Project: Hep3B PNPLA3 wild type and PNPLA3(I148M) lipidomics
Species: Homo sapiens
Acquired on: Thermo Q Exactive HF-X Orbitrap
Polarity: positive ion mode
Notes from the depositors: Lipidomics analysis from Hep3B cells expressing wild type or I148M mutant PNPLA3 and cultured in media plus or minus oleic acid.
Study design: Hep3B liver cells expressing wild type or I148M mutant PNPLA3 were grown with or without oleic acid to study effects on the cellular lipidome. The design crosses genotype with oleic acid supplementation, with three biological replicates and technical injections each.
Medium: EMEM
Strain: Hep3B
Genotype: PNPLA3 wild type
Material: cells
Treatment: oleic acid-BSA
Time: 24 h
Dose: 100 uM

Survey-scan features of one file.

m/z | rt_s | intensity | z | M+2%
1062.9430 | 1337 | 6.4e5 | - | -
231.0933 | 1337 | 5.9e5 | - | -
631.5660 | 1337 | 5.8e5 | - | -
892.8687 | 1338 | 6.9e6 | 1 | 17
1693.5735 | 1338 | 2.8e6 | 1 | 79
1401.3130 | 1338 | 1.4e6 | 1 | 91
1427.3293 | 1338 | 1.3e6 | 1 | -
1006.5490 | 1338 | 1.2e6 | - | -
285.2422 | 1338 | 7.7e5 | - | -
1035.8722 | 1338 | 4.3e6 | 1 | 37
603.5345 | 1338 | 3.0e6 | 1 | -
748.6961 | 1338 | 2.4e6 | 1 | -
1056.9889 | 1338 | 2.0e6 | 1 | -
1024.4558 | 1338 | 1.6e6 | 1 | -
1699.5312 | 1338 | 1.2e6 | - | -
256.2634 | 1338 | 9.1e5 | - | -
452.3945 | 1338 | 8.6e5 | - | -
253.7307 | 1338 | 7.8e5 | - | -
253.7384 | 1338 | 5.9e5 | - | -
922.8786 | 1339 | 7.5e6 | 1 | 20
715.6600 | 1339 | 6.1e6 | 1 | 14
1070.9683 | 1339 | 5.9e6 | 1 | 35
1985.8388 | 1339 | 2.5e6 | 1 | 92
668.6168 | 1339 | 2.0e6 | - | -
1668.5629 | 1339 | 1.7e6 | 1 | -
1055.9704 | 1339 | 1.6e6 | - | -
593.5870 | 1339 | 1.1e6 | 1 | -
1667.5596 | 1339 | 1.1e6 | - | -
537.5355 | 1339 | 1.0e6 | - | -
716.6305 | 1339 | 6.4e5 | - | -
1044.9523 | 1340 | 7.3e6 | 1 | 34
605.5489 | 1340 | 9.0e5 | - | -
1040.9562 | 1341 | 4.4e6 | - | -
1010.8588 | 1341 | 3.3e6 | 1 | -
577.5186 | 1341 | 2.5e6 | - | -
1959.8184 | 1341 | 2.2e6 | 1 | -
989.0210 | 1341 | 1.8e6 | 1 | -
866.8520 | 1341 | 1.8e6 | 1 | -
998.0710 | 1341 | 1.2e6 | - | -
214.4114 | 1341 | 1.2e6 | - | -
615.4872 | 1341 | 6.0e5 | - | -
774.7124 | 1343 | 7.2e6 | 1 | 15
383.3670 | 1343 | 3.0e6 | 1 | -
282.2791 | 1343 | 1.2e6 | - | -
1429.3346 | 1343 | 8.3e5 | - | -
628.4995 | 1343 | 7.8e5 | 1 | -
661.6133 | 1343 | 6.1e5 | - | -
1363.2950 | 1344 | 1.7e6 | 1 | 54
707.6056 | 1344 | 1.3e6 | - | -
681.4827 | 1344 | 8.6e5 | - | -
229.1950 | 1344 | 6.8e5 | - | -
801.7300 | 1344 | 6.7e5 | - | -
670.6500 | 1345 | 5.7e6 | 1 | -
1306.2381 | 1345 | 3.6e6 | 1 | 50
419.3155 | 1345 | 3.1e6 | - | -
1328.2198 | 1345 | 2.9e6 | 1 | 52
725.6877 | 1345 | 2.0e6 | - | -
338.3416 | 1345 | 1.4e6 | 1 | -
1980.8489 | 1345 | 1.2e6 | 1 | -
243.2110 | 1345 | 1.2e6 | - | -
747.6617 | 1345 | 1.0e6 | - | -
257.2261 | 1345 | 9.8e5 | - | -
287.2731 | 1345 | 9.5e5 | - | -
1005.8581 | 1345 | 9.5e5 | - | -
259.2419 | 1345 | 9.1e5 | - | -
215.1794 | 1345 | 6.7e5 | - | -
665.4602 | 1345 | 6.1e5 | - | -
697.6603 | 1345 | 5.8e5 | - | -
723.6013 | 1345 | 5.3e6 | 1 | -
603.5345 | 1345 | 3.8e6 | 1 | -
1641.5447 | 1345 | 2.7e6 | 1 | 74
313.1431 | 1345 | 1.2e6 | 1 | -
1646.4962 | 1345 | 1.1e6 | 1 | 49
352.2457 | 1345 | 1.0e6 | - | -
659.5133 | 1345 | 6.6e5 | - | -
689.6439 | 1346 | 7.9e6 | 1 | 14
1009.8559 | 1346 | 5.0e6 | - | -
1960.8265 | 1346 | 3.0e6 | - | -
313.3212 | 1346 | 2.2e6 | 1 | -
1012.9253 | 1346 | 1.5e6 | 1 | -
980.8881 | 1346 | 1.2e6 | - | -
999.0948 | 1346 | 1.1e6 | - | -
1067.9754 | 1346 | 8.8e5 | - | -
247.2268 | 1346 | 7.8e5 | - | -
1101.0527 | 1346 | 6.5e5 | - | -
399.2505 | 1346 | 6.3e5 | - | -
1012.8635 | 1346 | 6.1e5 | - | -
1615.5251 | 1347 | 1.7e6 | 1 | 54
526.4313 | 1347 | 1.5e6 | - | -
577.5188 | 1348 | 4.0e6 | 1 | -
1933.8066 | 1348 | 2.9e6 | 1 | 97
971.7050 | 1348 | 1.7e6 | - | -
954.2354 | 1348 | 1.7e6 | - | -
955.2235 | 1348 | 1.1e6 | - | -
972.7233 | 1348 | 1.1e6 | - | -
600.4682 | 1348 | 8.7e5 | - | -
1092.9899 | 1348 | 8.0e5 | - | -
240.7230 | 1348 | 6.4e5 | - | -
1028.9598 | 1349 | 7.8e6 | 1 | 33
663.6282 | 1349 | 4.7e6 | 1 | -
1907.7895 | 1349 | 3.1e6 | 1 | 93
666.6017 | 1349 | 2.1e6 | - | -
637.6241 | 1349 | 8.1e5 | 1 | -
1006.8617 | 1349 | 6.1e5 | - | -
1006.9624 | 1349 | 5.8e5 | - | -
517.2557 | 1349 | 5.8e5 | - | -
906.8860 | 1350 | 1.1e6 | 1 | -
1881.7694 | 1350 | 5.8e5 | 1 | -
800.7263 | 1351 | 9.3e5 | - | -
941.8513 | 1352 | 5.2e6 | 1 | 25
551.5036 | 1352 | 1.2e6 | 1 | -
546.2852 | 1352 | 7.4e5 | - | -
992.9212 | 1353 | 2.9e6 | 1 | 20
957.8255 | 1353 | 1.5e6 | 1 | 24
826.7433 | 1353 | 9.6e5 | 1 | -
996.9323 | 1355 | 6.4e5 | 1 | -
1283.0696 | 1356 | 6.2e5 | 1 | 50
998.8923 | 1357 | 7.8e5 | 1 | 81
1007.8992 | 1359 | 2.1e6 | 1 | 30
1058.9690 | 1359 | 1.2e6 | 1 | 30
703.6549 | 1359 | 1.1e6 | 1 | -
1023.8725 | 1359 | 7.4e5 | 1 | 39
946.9162 | 1361 | 2.9e6 | 1 | 31
750.7125 | 1361 | 2.6e6 | 1 | -
1483.3913 | 1361 | 1.4e6 | 1 | 56
1047.9295 | 1362 | 2.2e6 | 1 | 32
981.8833 | 1362 | 2.0e6 | 1 | -
1069.9883 | 1362 | 1.8e6 | 1 | 23
1263.1876 | 1362 | 1.7e6 | 1 | 43
1032.9529 | 1362 | 1.1e6 | 1 | 32
1098.9998 | 1362 | 9.4e5 | 1 | 40
1068.9885 | 1362 | 8.3e5 | - | -
1063.9029 | 1362 | 6.6e5 | 1 | 39
997.8560 | 1362 | 6.1e5 | 1 | -
647.6335 | 1364 | 2.0e6 | 1 | 12
925.8560 | 1364 | 8.2e5 | 1 | -
577.5186 | 1364 | 7.6e5 | - | -
1092.9898 | 1364 | 7.3e5 | 1 | 39
950.9113 | 1365 | 7.4e6 | 1 | 25
1212.9894 | 1365 | 1.2e6 | 1 | 38
1436.3106 | 1367 | 2.8e6 | 1 | 52
729.6593 | 1367 | 2.7e6 | 1 | 9
621.6197 | 1367 | 1.2e6 | 1 | -
1076.0141 | 1367 | 1.2e6 | 1 | 39
780.7227 | 1367 | 9.6e5 | 1 | -
760.6758 | 1367 | 8.9e5 | - | -
243.2112 | 1367 | 8.0e5 | - | -
1414.3328 | 1367 | 7.6e5 | 1 | 72
752.7119 | 1367 | 7.0e5 | 1 | -
287.2733 | 1367 | 5.9e5 | - | -
894.8847 | 1368 | 2.2e6 | 1 | 21
750.7125 | 1369 | 1.3e6 | - | -
1457.3756 | 1369 | 1.2e6 | 1 | 82
776.7282 | 1369 | 8.3e5 | 1 | -
1021.9135 | 1373 | 6.8e6 | 1 | 25
1072.9838 | 1373 | 3.4e6 | 1 | 29
1037.8878 | 1373 | 2.3e6 | 1 | 33
1059.0027 | 1373 | 1.1e6 | 1 | -
1057.9907 | 1374 | 9.8e5 | - | -
603.5346 | 1374 | 8.0e5 | 1 | -
1056.9894 | 1374 | 7.7e5 | - | -
663.6398 | 1374 | 7.2e5 | - | -
717.6742 | 1375 | 1.6e6 | 1 | 12
760.6885 | 1375 | 8.2e5 | - | -
995.8980 | 1375 | 7.6e6 | 1 | 24
1046.9686 | 1375 | 3.7e6 | 1 | 29
1011.8698 | 1376 | 2.4e6 | 1 | 31
1032.9845 | 1376 | 1.0e6 | 1 | 28
691.6606 | 1376 | 9.4e5 | 1 | -
577.5187 | 1377 | 9.3e5 | 1 | -
934.9161 | 1378 | 8.7e5 | 1 | -
369.3516 | 1379 | 7.1e6 | 1 | 4
1379.3291 | 1379 | 2.0e6 | 1 | 63
969.8829 | 1380 | 2.7e6 | 1 | 23
1020.9527 | 1380 | 1.2e6 | 1 | 30
1030.9745 | 1385 | 2.4e6 | 1 | -
1071.0057 | 1387 | 3.4e6 | 1 | 28
1004.9586 | 1390 | 3.9e6 | 1 | 26
1331.2509 | 1390 | 2.9e6 | 1 | 51
717.6123 | 1390 | 9.3e5 | - | -
1241.0214 | 1390 | 6.8e5 | 1 | 51
778.7454 | 1393 | 6.7e5 | - | -
948.9310 | 1394 | 1.4e6 | 1 | 24
978.9429 | 1395 | 1.8e6 | 1 | 26
760.6894 | 1397 | 7.3e5 | - | -
1044.9900 | 1400 | 6.3e6 | 1 | 29
922.9152 | 1400 | 5.9e5 | 1 | 25
760.6759 | 1400 | 8.6e5 | - | -
808.7542 | 1402 | 1.4e6 | 1 | 21
739.5706 | 1402 | 6.0e5 | - | -
1492.3722 | 1402 | 2.9e6 | 1 | 72
779.7394 | 1402 | 1.5e6 | 1 | 20
1104.0459 | 1402 | 1.4e6 | 1 | 44
1470.3965 | 1402 | 1.2e6 | 1 | 84
757.6851 | 1402 | 1.1e6 | 1 | -
243.2111 | 1402 | 7.7e5 | - | -
287.2733 | 1402 | 7.2e5 | - | -
257.2265 | 1402 | 6.7e5 | - | -
1514.4362 | 1403 | 9.8e5 | 1 | 59
1281.0527 | 1404 | 2.4e6 | 1 | 46
